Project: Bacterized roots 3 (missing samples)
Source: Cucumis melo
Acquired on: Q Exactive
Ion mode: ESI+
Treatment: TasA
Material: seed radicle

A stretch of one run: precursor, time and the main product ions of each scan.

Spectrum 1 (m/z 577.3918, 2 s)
> 240.9456[54]
> 240.9821[732]
> 254.9613[999]
> 254.9976[787]
> 256.9771[395]
> 257.0140[86]
> 258.9922[215]
> 267.2067[65]
> 268.9768[526]
> 270.9928[276]
> 272.9716[324]
> 273.0061[91]
> 274.9883[311]
> 289.0031[129]
> 325.0756[801]
> 327.0905[147]
> 339.0541[115]
> 339.0912[363]
> 341.0695[121]
> 341.1070[134]
> 355.0844[67]
> 409.1696[595]
> 411.1858[221]
> 423.1847[194]
> 425.1998[177]
> 493.2621[318]
> 495.2802[230]
> 509.2934[103]

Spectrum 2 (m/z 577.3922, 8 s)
> 187.1138[42]
> 240.9821[787]
> 254.9359[72]
> 254.9614[999]
> 254.9977[604]
> 256.9767[436]
> 257.0135[71]
> 258.9925[130]
> 268.9770[467]
> 270.9917[265]
> 272.9715[186]
> 273.0060[52]
> 274.9873[306]
> 289.0041[80]
> 325.0753[658]
> 327.0918[148]
> 339.0538[105]
> 339.0916[308]
> 341.0691[91]
> 341.1073[125]
> 409.1691[516]
> 411.1841[178]
> 423.1847[154]
> 425.2012[115]
> 493.2640[224]
> 495.2785[171]
> 509.2928[92]
> 522.5259[41]

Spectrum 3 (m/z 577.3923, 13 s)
> 240.9822[669]
> 242.9969[73]
> 254.9615[999]
> 254.9976[723]
> 256.9767[409]
> 257.0136[76]
> 258.9943[166]
> 268.9765[408]
> 270.9922[264]
> 272.9719[272]
> 273.0038[60]
> 274.9874[341]
> 289.0037[109]
> 325.0753[680]
> 327.0902[135]
> 339.0543[88]
> 339.0913[317]
> 341.0711[69]
> 341.1068[81]
> 343.0868[55]
> 359.0820[66]
> 409.1688[534]
> 411.1840[171]
> 423.1841[182]
> 425.2014[116]
> 493.2641[215]
> 495.2758[167]
> 509.2944[131]

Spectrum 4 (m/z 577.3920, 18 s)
> 240.9823[558]
> 254.9622[999]
> 254.9983[577]
> 256.9766[395]
> 257.0142[77]
> 258.9567[51]
> 258.9918[155]
> 268.9768[488]
> 270.9919[213]
> 272.9721[208]
> 274.9878[275]
> 289.0035[102]
> 325.0756[743]
> 327.0913[163]
> 339.0539[101]
> 339.0925[275]
> 341.0724[78]
> 341.1080[72]
> 343.0854[47]
> 355.0876[53]
> 359.0814[60]
> 409.1686[487]
> 411.1852[183]
> 423.1835[167]
> 425.2003[98]
> 493.2585[202]
> 495.2817[221]
> 509.2949[113]

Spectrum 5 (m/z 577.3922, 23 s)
> 240.9822[686]
> 242.9979[46]
> 254.9614[999]
> 254.9975[674]
> 256.9771[368]
> 257.0124[92]
> 258.9926[127]
> 268.9768[411]
> 270.9920[275]
> 272.9722[231]
> 273.0072[51]
> 274.9874[335]
> 289.0031[119]
> 325.0755[619]
> 327.0910[123]
> 339.0540[126]
> 339.0917[316]
> 341.0695[119]
> 341.1072[103]
> 355.0848[69]
> 359.0814[45]
> 409.1690[549]
> 411.1844[161]
> 423.1860[183]
> 425.2031[96]
> 493.2627[163]
> 495.2755[178]
> 509.2933[85]

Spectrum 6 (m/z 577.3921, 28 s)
> 240.9819[699]
> 254.9613[999]
> 254.9975[749]
> 255.0228[58]
> 256.9768[394]
> 258.9582[56]
> 258.9924[165]
> 268.9772[367]
> 270.9938[324]
> 272.9720[223]
> 274.9860[277]
> 289.0033[108]
> 325.0752[615]
> 327.0906[121]
> 339.0557[89]
> 339.0912[367]
> 341.0703[81]
> 341.1077[120]
> 409.1684[525]
> 411.1840[172]
> 423.1850[233]
> 425.2025[114]
> 441.1920[55]
> 472.6964[56]
> 493.2629[287]
> 495.2786[301]
> 509.2921[130]
> 527.0659[55]

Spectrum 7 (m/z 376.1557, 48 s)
> 102.0544[515]
> 107.0485[999]
> 208.0956[472]

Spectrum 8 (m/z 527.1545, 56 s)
> 91.0542[84]
> 154.9896[62]
> 173.0004[45]
> 202.0306[50]
> 229.0413[218]
> 230.0244[268]
> 246.0441[47]
> 247.0514[999]
> 248.0360[106]
> 263.0465[107]
> 265.0616[124]
> 273.0307[202]
> 291.0409[790]
> 309.0506[183]
> 420.0827[153]
> 509.1461[189]
> 527.1561[305]

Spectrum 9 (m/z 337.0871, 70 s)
> 99.0981[28]
> 155.9730[34]
> 230.0248[40]
> 247.0518[169]
> 291.0411[98]
> 319.0771[178]
> 337.0873[999]

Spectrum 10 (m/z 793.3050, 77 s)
> 107.0484[140]
> 157.0462[97]
> 391.1551[999]
> 425.1389[185]

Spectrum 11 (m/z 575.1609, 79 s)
> 107.0485[632]
> 132.9799[55]
> 150.9905[117]
> 170.9954[60]
> 174.9901[73]
> 189.0057[62]
> 190.9850[125]
> 193.0008[235]
> 201.0056[52]
> 208.9956[453]
> 217.0002[46]
> 219.0163[327]
> 227.0057[49]
> 237.0267[250]
> 239.0209[68]
> 249.0256[95]
> 267.0373[64]
> 277.0213[504]
> 295.0318[673]
> 318.0476[45]
> 383.0625[999]
> 395.0996[45]
> 441.1048[225]
> 517.1209[42]

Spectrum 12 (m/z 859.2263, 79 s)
> 107.0484[389]
> 178.9781[87]
> 206.9570[134]
> 234.9886[388]
> 236.9827[43]
> 264.9962[62]
> 275.0194[44]
> 292.9935[999]
> 295.0249[86]
> 323.0178[349]
> 351.0357[223]
> 353.0298[78]
> 399.0354[212]
> 457.0761[238]

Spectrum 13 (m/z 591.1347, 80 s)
> 107.0485[964]
> 148.9523[100]
> 166.9631[52]
> 178.9777[82]
> 206.9573[289]
> 234.9887[391]
> 264.9989[131]
> 275.0195[52]
> 292.9936[999]
> 295.0233[60]
> 323.0151[117]
> 351.0361[94]

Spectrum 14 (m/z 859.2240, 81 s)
> 107.0485[378]
> 178.9779[82]
> 196.9878[41]
> 206.9569[101]
> 216.9772[46]
> 234.9886[405]
> 264.9980[80]
> 292.9935[999]
> 295.0246[65]
> 323.0174[352]
> 351.0354[212]
> 353.0305[73]
> 379.0291[50]
> 399.0345[183]
> 457.0763[238]

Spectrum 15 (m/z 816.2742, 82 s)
> 76.0213[192]
> 107.0485[441]
> 162.0210[331]
> 179.0474[999]
> 182.0619[67]
> 233.0580[177]
> 285.0886[174]
> 308.0891[273]
> 414.1308[310]

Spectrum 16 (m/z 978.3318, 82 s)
> 76.0213[180]
> 107.0485[400]
> 144.0104[54]
> 162.0210[338]
> 179.0474[999]
> 182.0616[73]
> 233.0580[181]
> 285.0886[213]
> 295.0310[43]
> 308.0894[314]
> 383.0615[62]
> 384.0657[53]
> 414.1313[378]

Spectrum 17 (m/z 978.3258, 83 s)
> 76.0213[181]
> 107.0485[410]
> 162.0210[320]
> 179.0474[999]
> 182.0623[55]
> 233.0578[190]
> 285.0887[199]
> 295.0326[56]
> 308.0895[259]
> 339.0982[42]
> 383.0625[48]
> 414.1302[404]

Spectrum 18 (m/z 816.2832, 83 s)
> 76.0213[196]
> 107.0485[491]
> 162.0210[333]
> 179.0474[999]
> 182.0625[60]
> 233.0578[155]
> 285.0886[171]
> 308.0891[278]
> 414.1304[290]

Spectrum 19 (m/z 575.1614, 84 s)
> 107.0485[630]
> 132.9798[64]
> 150.9904[123]
> 170.9953[61]
> 174.9902[87]
> 189.0059[46]
> 190.9851[134]
> 193.0007[246]
> 201.0054[66]
> 208.9955[454]
> 217.0002[46]
> 219.0162[335]
> 227.0058[51]
> 237.0267[251]
> 239.0213[70]
> 249.0258[112]
> 267.0374[69]
> 277.0212[476]
> 295.0317[679]
> 318.0469[50]
> 383.0626[999]
> 395.0984[41]
> 441.1045[228]
> 517.1194[49]

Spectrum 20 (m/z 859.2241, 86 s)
> 107.0485[377]
> 178.9780[78]
> 206.9572[106]
> 234.9886[388]
> 236.9838[49]
> 264.9965[50]
> 292.9936[999]
> 295.0248[80]
> 323.0176[356]
> 351.0353[202]
> 353.0292[69]
> 379.0287[44]
> 399.0346[217]
> 457.0768[251]

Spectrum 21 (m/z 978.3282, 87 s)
> 76.0213[190]
> 107.0485[374]
> 130.0492[46]
> 144.0106[60]
> 162.0210[324]
> 179.0474[999]
> 182.0623[71]
> 233.0579[186]
> 285.0888[226]
> 308.0892[304]
> 414.1304[394]

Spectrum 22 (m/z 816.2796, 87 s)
> 76.0213[180]
> 107.0485[425]
> 144.0108[48]
> 162.0210[346]
> 179.0474[999]
> 182.0623[60]
> 233.0576[188]
> 285.0887[182]
> 308.0892[294]
> 414.1304[326]

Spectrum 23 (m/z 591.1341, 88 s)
> 107.0485[927]
> 148.9524[104]
> 166.9627[42]
> 178.9776[72]
> 206.9574[268]
> 234.9884[443]
> 252.9985[43]
> 264.9985[120]
> 275.0186[48]
> 292.9937[999]
> 295.0248[54]
> 323.0136[85]
> 351.0354[91]

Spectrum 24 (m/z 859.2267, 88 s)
> 107.0485[357]
> 178.9773[102]
> 206.9573[115]
> 234.9887[375]
> 264.9979[61]
> 275.0210[60]
> 292.9935[999]
> 295.0239[80]
> 323.0172[286]
> 351.0357[228]
> 353.0298[80]
> 379.0298[43]
> 399.0353[214]
> 457.0768[244]

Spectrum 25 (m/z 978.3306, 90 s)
> 76.0213[148]
> 107.0485[310]
> 162.0209[303]
> 179.0474[999]
> 182.0623[55]
> 233.0581[164]
> 285.0884[224]
> 308.0892[278]
> 339.0991[47]
> 414.1306[417]

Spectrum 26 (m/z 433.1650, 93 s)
> 179.0481[16]
> 213.0055[25]
> 214.9843[34]
> 228.9997[111]
> 230.9793[20]
> 232.9960[26]
> 247.0113[33]
> 267.0886[26]
> 281.1032[17]
> 301.1230[52]
> 335.0929[370]
> 433.1653[999]

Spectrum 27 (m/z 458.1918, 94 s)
> 107.0485[101]
> 176.1170[146]
> 177.1249[447]
> 179.0482[42]
> 282.1584[34]
> 283.1661[121]
> 284.1741[619]
> 292.1271[27]
> 352.1493[289]
> 458.1894[999]

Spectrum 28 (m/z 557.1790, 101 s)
> 107.0485[558]
> 137.0588[48]
> 157.0461[217]
> 173.0411[254]
> 289.0876[999]
> 317.0833[89]
> 451.1400[47]
> 557.1799[579]

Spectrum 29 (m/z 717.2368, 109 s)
> 107.0485[692]
> 129.0303[51]
> 171.0618[722]
> 185.0410[166]
> 301.0710[97]
> 309.0928[135]
> 333.1137[98]
> 439.1548[999]

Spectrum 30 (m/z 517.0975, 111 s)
> 107.0484[948]
> 178.9775[158]
> 190.9622[47]
> 196.9884[90]
> 234.9885[516]
> 236.9831[77]
> 252.9995[57]
> 289.0352[76]
> 292.9936[999]
> 309.0404[68]
> 323.0193[206]

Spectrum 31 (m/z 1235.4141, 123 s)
> 107.0485[316]
> 245.0618[737]
> 361.1085[992]
> 629.2017[999]

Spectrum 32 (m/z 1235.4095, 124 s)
> 107.0485[310]
> 245.0618[724]
> 361.1085[999]
> 629.2017[923]

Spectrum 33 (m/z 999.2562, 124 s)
> 107.0483[75]
> 174.9676[235]
> 198.9674[40]
> 216.9781[371]
> 230.9941[59]
> 258.9880[88]
> 276.9989[207]
> 295.0097[116]
> 333.0245[48]
> 347.0396[53]
> 393.0452[999]
> 499.0845[41]

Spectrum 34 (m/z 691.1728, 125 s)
> 98.9744[161]
> 107.0485[610]
> 112.9904[116]
> 131.0008[142]
> 158.9953[296]
> 173.0111[999]
> 177.0060[251]
> 191.0216[509]
> 201.0056[576]
> 215.0212[130]
> 219.0159[509]
> 233.0319[599]
> 247.0477[110]
> 257.0318[644]
> 261.0268[350]
> 265.0364[87]
> 275.0422[734]
> 293.0536[74]
> 303.0361[73]
> 317.0528[846]
> 331.0694[80]
> 349.0773[163]
> 363.0595[100]
> 377.0737[680]
> 391.0890[99]
> 395.0837[415]
> 483.1150[214]
> 525.1225[301]

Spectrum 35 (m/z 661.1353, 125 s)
> 107.0484[369]
> 132.9575[52]
> 174.9679[487]
> 186.9676[70]
> 188.9835[81]
> 198.9675[91]
> 200.9834[54]
> 216.9781[547]
> 228.9778[77]
> 230.9944[75]
> 234.9890[90]
> 258.9887[190]
> 275.9919[74]
> 276.9984[367]
> 291.0150[54]
> 295.0088[180]
> 333.0253[70]
> 375.0359[77]
> 393.0457[999]

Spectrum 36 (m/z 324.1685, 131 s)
> 107.0485[874]
> 112.0862[999]
> 218.1275[343]
> 324.1684[67]

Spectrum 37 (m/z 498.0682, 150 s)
> 170.0699[55]
> 241.0704[703]
> 329.0310[98]
> 331.0109[65]
> 343.0103[165]
> 369.0624[335]
> 371.0420[120]
> 395.0411[42]
> 413.0518[134]
> 415.0308[999]
> 439.0320[44]
> 453.3413[85]
> 457.0413[723]

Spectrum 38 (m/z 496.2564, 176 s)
> 107.0484[77]
> 282.1583[971]
> 283.1660[137]
> 388.1996[162]
> 390.2151[192]
> 496.2563[999]

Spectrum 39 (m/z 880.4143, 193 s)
> 152.0316[114]
> 180.0567[41]
> 220.0683[84]
> 290.2871[44]
> 302.1666[47]
> 321.6744[41]
> 351.1390[419]
> 378.7939[43]
> 398.0191[41]
> 543.2529[79]
> 645.3104[44]
> 683.3353[976]
> 742.3795[69]
> 768.3872[950]
> 836.4232[254]
> 880.4142[999]

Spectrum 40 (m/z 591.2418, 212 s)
> 243.0862[241]
> 244.0936[51]
> 377.1434[999]
> 378.1513[144]
> 379.1598[46]

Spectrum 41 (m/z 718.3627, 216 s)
> 111.0799[46]
> 152.0309[936]
> 176.0783[346]
> 220.0679[974]
> 481.2912[109]
> 521.2838[418]
> 606.3361[713]
> 650.3254[82]
> 674.3735[307]
> 718.3630[999]

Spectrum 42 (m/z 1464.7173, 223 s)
> 351.1394[255]
> 352.1422[75]
> 683.3357[710]
> 684.3395[853]
> 743.3572[999]
> 744.3599[988]
> 1008.4440[46]

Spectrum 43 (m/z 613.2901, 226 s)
> 107.0483[276]
> 121.0275[224]
> 159.0913[49]
> 222.0907[90]
> 224.1064[74]
> 265.1323[118]
> 328.1312[274]
> 371.1737[69]
> 465.2230[108]
> 477.2176[90]
> 490.1992[40]
> 495.2386[49]
> 553.2738[999]
> 613.2953[649]

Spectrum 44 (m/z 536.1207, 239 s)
> 105.9702[42]
> 107.0482[240]
> 123.9812[132]
> 148.9760[85]
> 171.9917[277]
> 190.0022[76]
> 212.0122[105]
> 217.9972[385]
> 228.0069[217]
> 236.0080[69]
> 256.0008[89]
> 259.0170[43]
> 276.0175[66]
> 278.0333[697]
> 308.0298[49]
> 318.0541[46]
> 319.0605[43]
> 324.0386[622]
> 362.0422[56]
> 365.0639[42]
> 384.0744[128]
> 430.0798[999]
> 430.1388[56]
> 536.1212[290]

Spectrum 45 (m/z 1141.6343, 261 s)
> 521.2837[605]
> 522.2866[73]
> 523.2988[466]
> 581.3046[999]
> 582.3082[114]
> 583.3192[574]

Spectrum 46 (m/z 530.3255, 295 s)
> 113.0201[61]
> 183.0060[23]
> 185.0411[36]
> 201.0354[87]
> 203.0508[208]
> 280.1352[29]
> 352.2785[166]
> 368.2751[35]
> 469.1405[76]
> 530.3262[999]

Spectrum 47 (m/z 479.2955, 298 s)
> 297.1654[77]
> 298.9866[23]
> 393.2221[151]
> 461.2840[569]
> 479.2952[999]

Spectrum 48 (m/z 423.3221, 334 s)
> 81.0695[472]
> 93.0695[180]
> 95.0849[999]
> 105.0693[147]
> 107.0849[268]
> 109.1005[286]
> 119.0847[160]
> 121.1001[212]
> 123.1160[120]
> 133.1006[170]
> 135.1158[158]
> 137.1315[355]
> 145.1003[84]
> 147.1161[105]
> 149.1318[83]
> 157.1001[87]
> 159.1160[96]
> 163.1468[247]
> 173.1313[135]
> 175.1468[475]
> 187.1469[98]
> 189.1628[109]
> 201.1622[84]
> 213.1623[76]
> 259.1679[144]
> 287.1988[809]
> 405.3098[184]
> 423.3198[746]

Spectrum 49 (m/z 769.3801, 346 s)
> 213.0029[59]
> 214.9843[82]
> 229.0000[195]
> 232.9950[45]
> 247.0104[67]
> 253.0997[49]
> 295.1463[242]
> 323.1410[280]
> 341.1515[353]
> 657.3893[999]

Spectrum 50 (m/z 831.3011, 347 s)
> 295.1476[50]
> 341.1522[55]
> 403.0727[999]
> 489.1450[65]
> 491.1584[102]
> 553.0788[215]
> 831.3038[370]

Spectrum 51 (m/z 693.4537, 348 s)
> 139.0360[77]
> 195.0981[117]
> 211.0572[65]
> 223.1296[86]
> 251.1253[47]
> 313.2723[110]
> 381.2229[276]
> 407.2738[53]
> 437.2488[146]
> 507.3622[999]
> 575.3882[90]
